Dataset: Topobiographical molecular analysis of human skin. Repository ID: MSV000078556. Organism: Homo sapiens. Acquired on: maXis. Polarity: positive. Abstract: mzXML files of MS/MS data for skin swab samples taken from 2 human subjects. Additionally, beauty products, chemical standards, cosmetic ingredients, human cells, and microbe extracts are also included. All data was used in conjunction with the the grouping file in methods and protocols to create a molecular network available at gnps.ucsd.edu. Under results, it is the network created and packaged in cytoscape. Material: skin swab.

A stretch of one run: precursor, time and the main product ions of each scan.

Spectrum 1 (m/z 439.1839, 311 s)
moz = [437.192];
ab = [100];

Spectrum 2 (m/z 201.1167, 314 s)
moz = [101.060, 111.044, 112.046, 121.066, 129.053, 135.940, 137.094, 137.961, 143.999, 158.964, 159.964, 177.947, 183.102];
ab = [27, 100, 11, 12, 58, 10, 12, 11, 12, 13, 18, 14, 11];

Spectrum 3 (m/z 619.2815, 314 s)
moz = [105.033, 177.090, 201.116, 273.168, 344.093, 361.071, 377.065, 377.207, 395.076, 395.200, 397.080, 418.673, 419.118, 421.664, 422.165, 422.668, 423.166, 423.668, 424.166, 424.665, 449.126, 451.123];
ab = [31, 81, 10, 19, 9, 9, 15, 7, 8, 12, 8, 7, 17, 23, 100, 33, 54, 19, 18, 7, 28, 9];

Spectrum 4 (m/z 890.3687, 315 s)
moz = [128.970, 160.999, 177.091, 209.048, 215.032, 227.056, 239.064, 245.067, 257.068, 281.070, 345.104, 345.136, 346.105, 361.099, 365.103, 379.106, 449.120, 496.148, 497.153, 498.153, 500.136, 880.923];
ab = [5, 6, 13, 6, 4, 5, 6, 7, 9, 5, 23, 4, 5, 16, 5, 28, 5, 100, 32, 5, 6, 5];

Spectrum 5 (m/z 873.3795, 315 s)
moz = [177.093, 271.024, 275.080, 289.036, 290.043, 343.081, 345.100, 346.108, 361.096, 362.091, 363.110, 364.125, 376.006, 379.108, 380.106, 417.189, 463.251, 475.142, 476.139, 479.159, 480.159, 481.164];
ab = [15, 9, 9, 11, 6, 7, 12, 10, 11, 9, 15, 8, 7, 21, 8, 24, 6, 7, 7, 100, 51, 7];

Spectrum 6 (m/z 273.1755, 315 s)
moz = [101.059, 111.042, 112.049, 121.062, 127.114, 129.054, 135.080, 139.002, 147.064, 183.102, 201.108, 202.129, 206.194, 226.079, 235.091, 236.156, 247.993, 257.076, 257.254];
ab = [10, 56, 12, 11, 10, 100, 10, 10, 24, 23, 67, 12, 10, 23, 13, 10, 10, 10, 11];

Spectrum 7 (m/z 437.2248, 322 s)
moz = [113.980, 120.084, 177.086, 287.135, 389.883, 415.255, 417.258, 418.234, 435.281];
ab = [83, 87, 79, 79, 100, 71, 100, 79, 87];

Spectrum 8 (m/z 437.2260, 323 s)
moz = [105.032, 115.997, 177.090, 185.109, 226.909, 281.810, 384.996, 413.741];
ab = [91, 86, 100, 91, 95, 95, 86, 91];

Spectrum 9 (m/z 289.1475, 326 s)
moz = [104.079, 132.004, 175.149, 237.101, 270.280];
ab = [74, 100, 74, 81, 74];

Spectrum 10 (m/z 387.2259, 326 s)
moz = [91.054, 107.051, 117.067, 128.063, 133.061, 135.084, 145.065, 145.104, 147.079, 148.083, 158.069, 161.093, 168.979, 173.096, 183.092, 191.106, 192.110, 212.077, 237.149, 238.154, 251.097, 351.198];
ab = [7, 7, 11, 7, 8, 12, 26, 9, 21, 12, 13, 9, 8, 16, 7, 100, 41, 7, 65, 9, 7, 8];

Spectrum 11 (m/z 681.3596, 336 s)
moz = [107.049, 117.070, 119.084, 133.063, 135.079, 136.085, 151.069, 155.059, 159.080, 161.100, 173.096, 189.095, 191.106, 237.090, 247.127, 267.138, 341.178, 363.205, 382.200, 628.955, 663.332, 664.335];
ab = [32, 13, 13, 67, 41, 22, 14, 13, 21, 14, 56, 16, 100, 17, 20, 14, 26, 25, 21, 14, 26, 27];

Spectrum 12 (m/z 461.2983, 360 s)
moz = [107.046, 135.081, 179.067, 210.079, 337.171, 345.132, 346.134, 388.926, 423.868, 459.197, 459.303];
ab = [10, 16, 10, 10, 10, 8, 8, 8, 8, 100, 30];
